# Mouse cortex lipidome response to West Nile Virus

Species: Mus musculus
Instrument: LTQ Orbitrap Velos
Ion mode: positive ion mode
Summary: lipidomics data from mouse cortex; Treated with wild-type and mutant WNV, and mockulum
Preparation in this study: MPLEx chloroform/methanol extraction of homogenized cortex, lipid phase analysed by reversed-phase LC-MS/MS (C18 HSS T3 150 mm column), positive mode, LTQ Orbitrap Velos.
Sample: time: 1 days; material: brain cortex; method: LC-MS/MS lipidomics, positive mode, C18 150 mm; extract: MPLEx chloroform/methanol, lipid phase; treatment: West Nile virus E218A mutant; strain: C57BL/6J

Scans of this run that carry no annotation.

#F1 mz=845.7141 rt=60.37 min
mass=184.0727;height=100 mass=185.0763;height=29 mass=186.0770;height=18

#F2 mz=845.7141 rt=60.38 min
mass=184.0996;height=100 mass=185.0793;height=24 mass=186.1314;height=83 mass=351.1096;height=10 mass=490.5286;height=28
mass=606.7399;height=14 mass=607.6761;height=34 mass=617.7273;height=11 mass=652.6441;height=7 mass=660.9760;height=14
mass=665.7122;height=26 mass=675.6255;height=13 mass=705.7166;height=21 mass=725.6807;height=12 mass=773.6853;height=43
mass=787.5718;height=38 mass=809.8170;height=16 mass=827.8324;height=73

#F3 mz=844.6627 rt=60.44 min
mass=183.9783;height=100 mass=185.0967;height=20 mass=186.0628;height=8 mass=506.2058;height=6

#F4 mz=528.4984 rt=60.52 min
mass=141.0278;height=100

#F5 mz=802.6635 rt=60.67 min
mass=442.2861;height=11 mass=481.3120;height=6 mass=661.6046;height=22 mass=679.6042;height=11 mass=759.5511;height=100

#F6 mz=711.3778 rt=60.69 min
mass=319.3940;height=21 mass=337.3162;height=100 mass=339.9831;height=23 mass=590.7123;height=5 mass=591.6641;height=12
mass=612.6429;height=6 mass=613.5875;height=5 mass=664.7445;height=8 mass=665.5138;height=38 mass=666.5394;height=17
mass=692.7493;height=6 mass=694.2250;height=75

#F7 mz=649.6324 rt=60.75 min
mass=157.0231;height=5 mass=173.1400;height=6 mass=191.1516;height=6 mass=201.1895;height=6 mass=247.1648;height=5
mass=291.3211;height=9 mass=339.3235;height=16 mass=341.3105;height=18 mass=365.3130;height=7 mass=464.4432;height=6
mass=578.1508;height=7 mass=589.5341;height=8 mass=591.5963;height=100 mass=593.4622;height=16 mass=603.5823;height=16
mass=614.7491;height=6 mass=630.9088;height=8 mass=631.7436;height=99

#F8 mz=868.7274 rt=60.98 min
mass=183.9737;height=12 mass=630.6182;height=13 mass=648.7036;height=10 mass=792.6666;height=100 mass=810.6542;height=55

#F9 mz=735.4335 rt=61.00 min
mass=184.0533;height=74 mass=184.9883;height=16 mass=322.0181;height=23 mass=322.9739;height=9 mass=362.3573;height=26
mass=379.3539;height=49 mass=380.3813;height=100 mass=718.2504;height=21 mass=719.3481;height=57

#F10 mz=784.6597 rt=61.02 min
mass=146.9813;height=11 mass=184.0728;height=100 mass=185.0768;height=5 mass=242.2372;height=4 mass=264.2680;height=23
mass=265.2712;height=9 mass=392.3264;height=5 mass=601.5161;height=5

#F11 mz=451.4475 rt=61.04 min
mass=135.1322;height=16 mass=181.1088;height=9 mass=223.0162;height=6 mass=257.1962;height=5 mass=377.4097;height=18
mass=379.3919;height=21 mass=397.2553;height=100 mass=433.7073;height=14

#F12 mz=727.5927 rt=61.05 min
mass=280.2290;height=24 mass=281.2916;height=21 mass=475.2799;height=19 mass=546.6316;height=23 mass=547.4928;height=14
mass=565.6318;height=18 mass=583.1349;height=14 mass=592.6279;height=21 mass=595.2501;height=25 mass=627.6858;height=15
mass=629.6985;height=55 mass=639.8757;height=31 mass=654.7775;height=20 mass=683.6935;height=40 mass=684.6283;height=57
mass=708.6414;height=16 mass=709.7225;height=100 mass=710.5216;height=26

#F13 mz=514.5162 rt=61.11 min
mass=151.0366;height=8 mass=161.1186;height=9 mass=199.2210;height=33 mass=265.2788;height=6 mass=295.1226;height=10
mass=307.2967;height=8 mass=387.7413;height=10 mass=388.4251;height=31 mass=451.7035;height=21 mass=461.0568;height=24
mass=478.5652;height=100 mass=496.4221;height=20

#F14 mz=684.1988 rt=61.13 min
mass=149.0445;height=31 mass=167.0549;height=7 mass=221.0837;height=36 mass=223.0630;height=6 mass=225.0423;height=31
mass=239.0940;height=18 mass=281.0503;height=12 mass=285.0088;height=23 mass=299.0609;height=16 mass=341.0167;height=59
mass=355.0690;height=58 mass=359.0275;height=100 mass=400.9835;height=10 mass=418.9940;height=7 mass=429.0877;height=35
mass=475.0021;height=6

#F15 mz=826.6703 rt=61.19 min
mass=184.0728;height=68 mass=826.6625;height=100

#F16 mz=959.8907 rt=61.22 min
mass=308.0736;height=22 mass=365.1599;height=61 mass=370.9526;height=24 mass=376.2821;height=29 mass=403.6883;height=27
mass=575.5132;height=37 mass=608.5078;height=21 mass=655.5054;height=37 mass=679.5586;height=31 mass=814.7634;height=20
mass=862.1390;height=24 mass=899.7937;height=87 mass=903.4797;height=20 mass=912.7540;height=31 mass=927.7281;height=37
mass=932.7965;height=42 mass=941.6593;height=100 mass=942.7637;height=20

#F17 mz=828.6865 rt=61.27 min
mass=184.0728;height=100 mass=185.0766;height=11

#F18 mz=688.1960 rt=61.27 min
mass=149.0444;height=89 mass=151.0411;height=43 mass=221.0837;height=45 mass=223.0798;height=37 mass=225.0424;height=46
mass=227.0383;height=39 mass=285.0086;height=24 mass=287.0054;height=40 mass=301.0574;height=22 mass=343.0140;height=62
mass=344.0150;height=26 mass=345.0134;height=23 mass=357.0658;height=31 mass=359.0285;height=33 mass=360.0269;height=32
mass=361.0247;height=100 mass=362.0247;height=41 mass=363.0219;height=40

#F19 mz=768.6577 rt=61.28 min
mass=252.2678;height=11 mass=253.2712;height=11 mass=264.2679;height=98 mass=265.2712;height=100 mass=266.2743;height=30
mass=282.2784;height=11 mass=283.2818;height=10 mass=588.5982;height=5 mass=590.6136;height=6 mass=606.6066;height=6

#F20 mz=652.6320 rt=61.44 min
mass=169.0623;height=14 mass=171.1325;height=16 mass=183.0499;height=25 mass=199.1764;height=13 mass=209.1278;height=14
mass=211.1090;height=15 mass=253.1736;height=21 mass=267.2725;height=32 mass=268.2482;height=14 mass=341.2946;height=100
mass=342.2795;height=89 mass=367.1668;height=14 mass=368.3691;height=17 mass=576.6447;height=17 mass=579.6722;height=11
mass=594.7088;height=27 mass=634.5876;height=90 mass=635.6115;height=60

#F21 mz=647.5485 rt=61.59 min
mass=189.1733;height=6 mass=190.1918;height=10 mass=203.1639;height=9 mass=204.1653;height=7 mass=269.2426;height=16
mass=270.1753;height=18 mass=271.3186;height=12 mass=287.2260;height=61 mass=288.2760;height=51 mass=289.2749;height=31
mass=341.3287;height=24 mass=342.2421;height=55 mass=343.2790;height=43 mass=344.2068;height=4 mass=362.2637;height=21
mass=363.2019;height=14 mass=591.4345;height=5 mass=629.5591;height=100

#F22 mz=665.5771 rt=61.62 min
mass=289.2234;height=5 mass=341.4211;height=13 mass=342.3451;height=43 mass=343.3247;height=34 mass=344.2951;height=12
mass=363.3446;height=6 mass=364.2166;height=4 mass=465.4917;height=5 mass=553.5094;height=5 mass=566.6169;height=7
mass=608.4475;height=11 mass=609.3855;height=42 mass=630.6061;height=20 mass=647.6063;height=11 mass=648.6741;height=100

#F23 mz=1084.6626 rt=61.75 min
mass=434.4747;height=6 mass=445.3903;height=5 mass=700.7520;height=5 mass=1011.7295;height=21 mass=1067.0547;height=25
mass=1067.7155;height=100 mass=1068.9698;height=5

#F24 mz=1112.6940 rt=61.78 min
mass=675.2030;height=5 mass=731.2656;height=16 mass=787.3289;height=58 mass=843.3899;height=100 mass=899.4523;height=62
mass=955.5146;height=22 mass=1011.5789;height=4

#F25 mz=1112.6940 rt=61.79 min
mass=899.4495;height=7 mass=955.5171;height=41 mass=1011.5703;height=100 mass=1067.6086;height=77

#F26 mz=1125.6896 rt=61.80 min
mass=475.4175;height=4 mass=651.5889;height=4 mass=899.5800;height=22 mass=955.6180;height=73 mass=1011.7319;height=100
mass=1067.7401;height=37

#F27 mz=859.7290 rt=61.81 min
mass=104.9920;height=7 mass=110.0209;height=9 mass=120.9657;height=42 mass=124.9994;height=6 mass=184.0727;height=100
mass=185.0765;height=23 mass=186.0770;height=15 mass=207.9972;height=93 mass=209.0020;height=5 mass=506.3022;height=4
mass=652.5373;height=7 mass=674.5156;height=11

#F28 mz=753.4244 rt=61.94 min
mass=392.4501;height=18 mass=414.3271;height=17 mass=482.4767;height=4 mass=611.7362;height=7 mass=633.3856;height=7
mass=655.6608;height=11 mass=694.6497;height=10 mass=709.6389;height=100 mass=734.5400;height=17 mass=735.3967;height=11
mass=736.5588;height=6 mass=737.3174;height=6

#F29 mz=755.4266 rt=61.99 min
mass=364.2924;height=30 mass=392.3729;height=41 mass=395.3362;height=20 mass=468.6978;height=16 mass=571.4170;height=15
mass=614.5752;height=15 mass=653.5182;height=33 mass=657.6729;height=29 mass=681.6233;height=22 mass=692.7078;height=37
mass=694.4257;height=17 mass=695.5524;height=100 mass=696.9021;height=55 mass=697.6152;height=46 mass=711.5280;height=37
mass=736.4771;height=65 mass=737.6490;height=61 mass=738.6100;height=46

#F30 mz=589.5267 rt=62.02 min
mass=263.2917;height=8 mass=266.2200;height=100 mass=267.2468;height=44 mass=309.3317;height=21 mass=437.5233;height=7
mass=460.4070;height=16 mass=516.3851;height=6 mass=517.5150;height=19 mass=518.5757;height=25 mass=530.5489;height=18
mass=531.5349;height=7 mass=555.5608;height=6 mass=557.8616;height=6 mass=571.6294;height=36 mass=572.6470;height=44
mass=573.4360;height=38

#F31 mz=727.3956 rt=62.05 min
mass=333.3757;height=24 mass=335.3261;height=17 mass=340.0164;height=16 mass=340.9846;height=10 mass=341.9950;height=13
mass=351.3474;height=86 mass=352.3519;height=39 mass=353.3799;height=52 mass=709.2310;height=11 mass=710.3298;height=100

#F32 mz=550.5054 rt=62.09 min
mass=239.2823;height=4 mass=321.3153;height=7 mass=439.2749;height=5 mass=478.5746;height=19 mass=495.3211;height=100

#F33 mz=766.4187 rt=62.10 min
mass=95.0227;height=5 mass=95.0850;height=5 mass=97.1012;height=5 mass=120.9649;height=4 mass=164.0073;height=7
mass=184.0726;height=42 mass=185.0784;height=5 mass=222.0486;height=5 mass=252.2674;height=8 mass=264.2674;height=100
mass=282.2780;height=14 mass=339.2882;height=18 mass=386.8036;height=4 mass=394.3493;height=5 mass=486.8333;height=5
mass=625.5112;height=27 mass=668.4713;height=27 mass=764.0049;height=4

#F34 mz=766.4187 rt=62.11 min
mass=184.0524;height=13 mass=186.0869;height=13 mass=264.2533;height=29 mass=581.6589;height=12 mass=586.6334;height=84
mass=604.7927;height=30 mass=625.6195;height=49 mass=641.6328;height=18 mass=651.4979;height=13 mass=668.6350;height=41
mass=703.6892;height=42 mass=705.5662;height=26 mass=721.8765;height=15 mass=723.6050;height=100 mass=730.7504;height=21
mass=747.3977;height=15 mass=748.8380;height=23 mass=749.5737;height=17

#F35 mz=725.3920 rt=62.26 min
mass=333.3394;height=26 mass=339.9805;height=21 mass=351.3292;height=100 mass=708.3204;height=54

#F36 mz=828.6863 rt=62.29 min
mass=184.0650;height=20 mass=426.3547;height=2 mass=576.1961;height=9 mass=576.9437;height=2 mass=645.5757;height=2
mass=665.1814;height=2 mass=666.7059;height=7 mass=687.6884;height=2 mass=703.6138;height=4 mass=705.8381;height=2
mass=730.4675;height=5 mass=768.5653;height=5 mass=769.6178;height=14 mass=770.3516;height=2 mass=784.3573;height=2
mass=811.0854;height=7 mass=826.2040;height=2 mass=828.6884;height=100

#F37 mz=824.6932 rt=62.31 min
mass=124.0215;height=15 mass=146.9808;height=60 mass=184.0727;height=100 mass=221.0619;height=16 mass=225.0088;height=16
mass=243.1322;height=23 mass=262.2515;height=64 mass=263.2554;height=47 mass=263.7591;height=21 mass=264.2702;height=23
mass=270.7009;height=16 mass=364.2956;height=17 mass=619.5982;height=26 mass=638.7047;height=17 mass=641.5993;height=22
mass=669.5687;height=18 mass=678.3162;height=20 mass=765.5719;height=70

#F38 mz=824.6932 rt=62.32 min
mass=641.6678;height=3 mass=643.7511;height=3 mass=644.7128;height=20 mass=683.5801;height=5 mass=765.6670;height=75
mass=806.7067;height=13 mass=824.6958;height=100

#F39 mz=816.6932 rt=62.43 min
mass=184.0601;height=27 mass=224.9406;height=18 mass=360.0343;height=19 mass=392.0920;height=26 mass=463.2813;height=11
mass=532.0154;height=14 mass=534.2716;height=14 mass=578.2710;height=22 mass=632.5280;height=18 mass=654.7515;height=48
mass=675.6067;height=21 mass=694.2622;height=17 mass=718.3589;height=49 mass=761.3717;height=13 mass=771.8998;height=23
mass=773.8137;height=68 mass=798.6586;height=64 mass=800.8713;height=100

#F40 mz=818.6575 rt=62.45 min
mass=184.0992;height=100 mass=341.7013;height=5 mass=580.6363;height=6 mass=638.6575;height=8 mass=657.1360;height=8
mass=692.5269;height=4 mass=720.4988;height=4 mass=800.8124;height=6

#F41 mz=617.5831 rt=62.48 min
mass=264.3239;height=12 mass=265.3187;height=8 mass=279.2780;height=8 mass=289.2620;height=12 mass=293.3364;height=10
mass=305.3416;height=23 mass=307.2635;height=100 mass=308.1843;height=6 mass=309.3120;height=37 mass=310.3637;height=13
mass=327.3030;height=17 mass=333.3427;height=46 mass=334.2791;height=10 mass=351.3912;height=13 mass=361.4377;height=10
mass=581.6823;height=9 mass=599.6140;height=80 mass=600.5836;height=9

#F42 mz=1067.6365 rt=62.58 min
mass=787.3267;height=18 mass=843.3895;height=81 mass=899.4519;height=92 mass=955.5153;height=100 mass=1011.5754;height=14

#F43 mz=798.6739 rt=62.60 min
mass=117.8785;height=7 mass=120.9656;height=11 mass=151.0816;height=8 mass=169.7873;height=8 mass=184.0728;height=65
mass=190.0659;height=8 mass=264.2677;height=14 mass=265.2736;height=15 mass=306.0929;height=8 mass=391.1850;height=7
mass=419.3860;height=8 mass=447.2412;height=7 mass=466.9031;height=8 mass=474.1748;height=9 mass=636.6258;height=100
mass=657.5110;height=10 mass=739.5480;height=9 mass=798.6699;height=13

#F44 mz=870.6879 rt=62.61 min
mass=183.9814;height=100

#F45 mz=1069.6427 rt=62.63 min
mass=788.3246;height=7 mass=789.3318;height=12 mass=843.3893;height=9 mass=844.3932;height=33 mass=845.3978;height=70
mass=900.4551;height=43 mass=901.4576;height=96 mass=956.5181;height=23 mass=957.5200;height=100 mass=1012.5989;height=5
mass=1013.5811;height=21

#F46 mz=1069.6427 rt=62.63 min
mass=957.5745;height=15 mass=1012.5493;height=13 mass=1013.6309;height=100

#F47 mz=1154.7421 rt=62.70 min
mass=502.4124;height=5 mass=504.3037;height=13 mass=515.1531;height=6 mass=527.4074;height=7 mass=528.4939;height=6
mass=546.1782;height=7 mass=752.5891;height=5 mass=891.7024;height=5 mass=969.8026;height=6 mass=979.6909;height=6
mass=1040.6886;height=5 mass=1067.7518;height=9 mass=1091.8287;height=8 mass=1095.9043;height=11 mass=1096.8228;height=100
mass=1097.9280;height=6 mass=1136.9312;height=19 mass=1146.2284;height=6

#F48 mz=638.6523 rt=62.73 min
mass=253.3007;height=22 mass=457.4558;height=25 mass=522.9106;height=24 mass=539.4846;height=16 mass=582.2958;height=100
mass=593.6011;height=15 mass=620.9044;height=63 mass=621.6139;height=43

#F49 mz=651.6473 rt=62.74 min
mass=171.0662;height=6 mass=193.1002;height=5 mass=197.1988;height=4 mass=201.1734;height=8 mass=227.2148;height=5
mass=312.3498;height=5 mass=341.3385;height=29 mass=342.2618;height=22 mass=368.3113;height=16 mass=396.4521;height=5
mass=593.7545;height=16 mass=594.7040;height=100 mass=622.7372;height=13 mass=634.6016;height=70 mass=636.7009;height=4

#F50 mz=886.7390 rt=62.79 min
mass=252.2680;height=18 mass=264.2679;height=100 mass=282.2787;height=10 mass=630.6093;height=6

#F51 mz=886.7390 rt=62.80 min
mass=468.4003;height=17 mass=501.5269;height=19 mass=520.3317;height=24 mass=526.5093;height=19 mass=528.5176;height=20
mass=632.7089;height=15 mass=647.3633;height=16 mass=707.8402;height=33 mass=725.6957;height=28 mass=779.9031;height=22
mass=788.8202;height=14 mass=823.1426;height=21 mass=826.5641;height=21 mass=829.0638;height=27 mass=850.7797;height=100
mass=851.9346;height=85 mass=868.6140;height=56 mass=869.5658;height=26

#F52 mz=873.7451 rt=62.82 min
mass=184.0729;height=100 mass=185.0764;height=30 mass=186.0773;height=18

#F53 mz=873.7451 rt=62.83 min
mass=185.0859;height=77 mass=185.9996;height=52 mass=223.0308;height=34 mass=344.1883;height=73 mass=401.3950;height=22
mass=429.3942;height=26 mass=451.2831;height=61 mass=467.3658;height=61 mass=506.3979;height=100 mass=507.4443;height=79
mass=535.4792;height=24 mass=605.6313;height=49 mass=804.5995;height=19 mass=815.7732;height=32

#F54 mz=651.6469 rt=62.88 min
mass=141.1070;height=6 mass=193.0900;height=4 mass=199.1190;height=7 mass=211.1100;height=12 mass=264.2200;height=7
mass=267.2740;height=6 mass=283.2691;height=6 mass=297.2992;height=5 mass=341.3878;height=16 mass=386.4357;height=7
mass=429.4917;height=7 mass=621.7852;height=27 mass=631.6586;height=13 mass=633.6605;height=100

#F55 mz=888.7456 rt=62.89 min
mass=649.6031;height=5 mass=650.8946;height=22 mass=668.7853;height=5 mass=811.8048;height=18 mass=812.6265;height=100
mass=817.7535;height=6 mass=830.7523;height=8 mass=850.9210;height=4 mass=851.8798;height=5 mass=852.8477;height=6
mass=870.7216;height=13 mass=888.7407;height=78

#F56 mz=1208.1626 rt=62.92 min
mass=459.3897;height=12 mass=460.1070;height=10 mass=538.3183;height=11 mass=555.6624;height=13 mass=556.4219;height=81
mass=557.4363;height=100 mass=558.3730;height=24 mass=571.4116;height=13 mass=573.3628;height=10 mass=577.3058;height=10
mass=581.3698;height=14 mass=595.3439;height=10 mass=597.1208;height=9 mass=615.7330;height=56 mass=641.3347;height=11
mass=1147.9476;height=12 mass=1172.1782;height=10 mass=1190.2184;height=51

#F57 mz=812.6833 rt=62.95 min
mass=620.6876;height=5 mass=630.6740;height=12 mass=631.7062;height=27 mass=632.6821;height=100 mass=633.6887;height=4
mass=634.6720;height=10 mass=648.6651;height=5 mass=649.6663;height=14 mass=650.6758;height=49

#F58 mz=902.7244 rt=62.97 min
mass=123.8424;height=21 mass=184.0726;height=100 mass=214.0877;height=22 mass=256.8637;height=21 mass=257.0879;height=21
mass=411.1446;height=22 mass=520.8732;height=25 mass=554.1945;height=25 mass=559.4211;height=26 mass=625.2839;height=19
mass=694.4814;height=24 mass=715.7607;height=22 mass=767.0126;height=28

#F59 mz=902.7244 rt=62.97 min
mass=319.2691;height=55 mass=437.4543;height=35 mass=477.3652;height=48 mass=517.5948;height=24 mass=557.6067;height=29
mass=617.6226;height=38 mass=664.6633;height=23 mass=720.6293;height=26 mass=729.3840;height=42 mass=731.9631;height=67
mass=804.5073;height=35 mass=829.5604;height=31 mass=844.8658;height=100 mass=846.4855;height=64 mass=859.0295;height=32
mass=866.4895;height=53 mass=867.8225;height=27 mass=884.4341;height=60

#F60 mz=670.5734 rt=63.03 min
mass=283.2754;height=5 mass=296.2727;height=4 mass=311.1781;height=5 mass=385.3536;height=7 mass=408.4410;height=10
mass=523.4578;height=7 mass=562.6788;height=5 mass=607.5577;height=58 mass=625.5941;height=88 mass=627.7288;height=5
mass=634.7443;height=9 mass=652.7074;height=100 mass=653.6237;height=22

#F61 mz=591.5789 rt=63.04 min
mass=247.1848;height=9 mass=252.2578;height=27 mass=253.2672;height=22 mass=265.2282;height=10 mass=281.0696;height=13
mass=307.1466;height=12 mass=309.1154;height=100 mass=309.9765;height=7 mass=350.1559;height=13 mass=417.1349;height=8
mass=447.3530;height=6 mass=476.3528;height=18 mass=501.5455;height=11 mass=512.2493;height=14 mass=519.5241;height=47
mass=536.2761;height=17 mass=573.7147;height=43 mass=574.8643;height=40

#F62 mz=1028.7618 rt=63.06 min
mass=623.5013;height=100 mass=649.5597;height=54 mass=747.6403;height=5

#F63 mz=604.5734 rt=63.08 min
mass=135.0284;height=14 mass=163.1228;height=20 mass=181.1836;height=12 mass=210.1436;height=15 mass=264.2818;height=100
mass=265.3035;height=74 mass=266.1953;height=70 mass=267.2610;height=18 mass=307.3367;height=30 mass=322.3954;height=21
mass=340.3408;height=26 mass=380.3749;height=18 mass=463.4647;height=9 mass=530.4068;height=25 mass=531.6346;height=53
mass=536.6907;height=26 mass=586.7313;height=19 mass=587.7986;height=9

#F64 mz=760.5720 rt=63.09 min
mass=183.9909;height=100 mass=185.1678;height=23 mass=295.0637;height=15 mass=325.3936;height=13 mass=339.9810;height=12
mass=524.4645;height=14 mass=538.1276;height=25 mass=552.3944;height=16 mass=620.7733;height=11 mass=623.5122;height=11
mass=628.5980;height=11 mass=665.7039;height=12 mass=714.2897;height=17 mass=719.3402;height=48 mass=725.5970;height=11
mass=727.0000;height=12 mass=745.1124;height=42 mass=745.8279;height=23

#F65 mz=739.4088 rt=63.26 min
mass=164.0836;height=9 mass=277.2764;height=16 mass=292.2641;height=9 mass=313.1888;height=5 mass=343.0560;height=15
mass=371.1160;height=12 mass=385.2101;height=7 mass=398.3081;height=9 mass=411.3893;height=16 mass=475.4299;height=22
mass=560.6252;height=11 mass=619.6510;height=48 mass=641.4314;height=21 mass=642.4044;height=20 mass=682.5020;height=23
mass=721.6730;height=100 mass=722.6903;height=29 mass=723.2955;height=14

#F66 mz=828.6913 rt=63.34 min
mass=184.9144;height=27 mass=249.9879;height=20 mass=324.0964;height=16 mass=344.3871;height=15 mass=394.3295;height=30
mass=420.1853;height=14 mass=575.3525;height=17 mass=576.4968;height=94 mass=631.5591;height=51 mass=665.7740;height=55
mass=687.5239;height=60 mass=705.5437;height=37 mass=769.8861;height=100 mass=790.2373;height=17 mass=795.5642;height=47
mass=811.0051;height=73

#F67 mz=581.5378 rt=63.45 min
mass=137.0924;height=5 mass=138.1030;height=8 mass=239.1738;height=12 mass=240.1523;height=9 mass=319.2646;height=16
mass=325.2895;height=8 mass=362.0781;height=5 mass=454.2679;height=6 mass=469.2605;height=17 mass=509.6025;height=15
mass=521.4435;height=5 mass=525.2496;height=100 mass=526.3380;height=24 mass=545.5458;height=15 mass=546.8118;height=5
mass=563.6060;height=8 mass=571.7745;height=6

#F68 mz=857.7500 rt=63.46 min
mass=104.9922;height=7 mass=184.0727;height=100 mass=185.0761;height=10 mass=207.9975;height=29 mass=253.1247;height=6
mass=321.7632;height=7 mass=368.0242;height=7 mass=419.0863;height=6 mass=420.9930;height=7 mass=428.0143;height=6
mass=438.3343;height=7 mass=607.1529;height=7 mass=632.6159;height=9 mass=735.6377;height=7 mass=760.4448;height=7
mass=784.0156;height=7 mass=843.9168;height=7 mass=844.5195;height=6

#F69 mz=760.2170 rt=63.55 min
mass=149.0445;height=16 mass=184.0728;height=100 mass=221.0836;height=10 mass=225.0424;height=6 mass=281.0504;height=16
mass=282.0508;height=6 mass=283.0478;height=7 mass=299.0609;height=21 mass=300.0611;height=7 mass=301.0580;height=9
mass=341.0168;height=7 mass=355.0693;height=8 mass=357.0668;height=7 mass=359.0276;height=10 mass=361.0248;height=9
mass=415.0354;height=7 mass=417.0335;height=11 mass=431.0856;height=6

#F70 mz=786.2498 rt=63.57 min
mass=184.1421;height=73 mass=187.0302;height=8 mass=259.1799;height=48 mass=343.1910;height=50 mass=419.2538;height=24
mass=593.6069;height=18 mass=621.8580;height=29 mass=623.5118;height=10 mass=703.3694;height=34 mass=724.7367;height=67
mass=727.6433;height=59 mass=743.3895;height=22 mass=751.7568;height=30 mass=768.1676;height=100 mass=777.1268;height=53

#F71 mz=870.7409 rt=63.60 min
mass=183.9957;height=55 mass=632.7537;height=13 mass=650.6038;height=10 mass=794.6771;height=100 mass=812.1378;height=5
mass=812.7920;height=58

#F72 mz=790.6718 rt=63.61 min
mass=184.0728;height=100 mass=185.0765;height=11 mass=186.0771;height=4 mass=649.5114;height=4

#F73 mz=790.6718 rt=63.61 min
mass=262.2319;height=30 mass=605.4799;height=58 mass=628.7997;height=19 mass=640.7568;height=25 mass=706.6737;height=22
mass=733.0371;height=100 mass=734.0632;height=34 mass=747.3888;height=75 mass=772.8857;height=39

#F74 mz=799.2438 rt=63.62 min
mass=264.3163;height=29 mass=265.2322;height=56 mass=266.2028;height=32 mass=547.3033;height=8 mass=606.7412;height=6
mass=615.0891;height=4 mass=615.8230;height=27 mass=616.6729;height=72 mass=617.7477;height=54 mass=618.7186;height=100
mass=619.7756;height=6 mass=620.6504;height=4 mass=634.0729;height=10 mass=634.7874;height=19 mass=635.6836;height=23
mass=636.7128;height=41 mass=781.7722;height=5
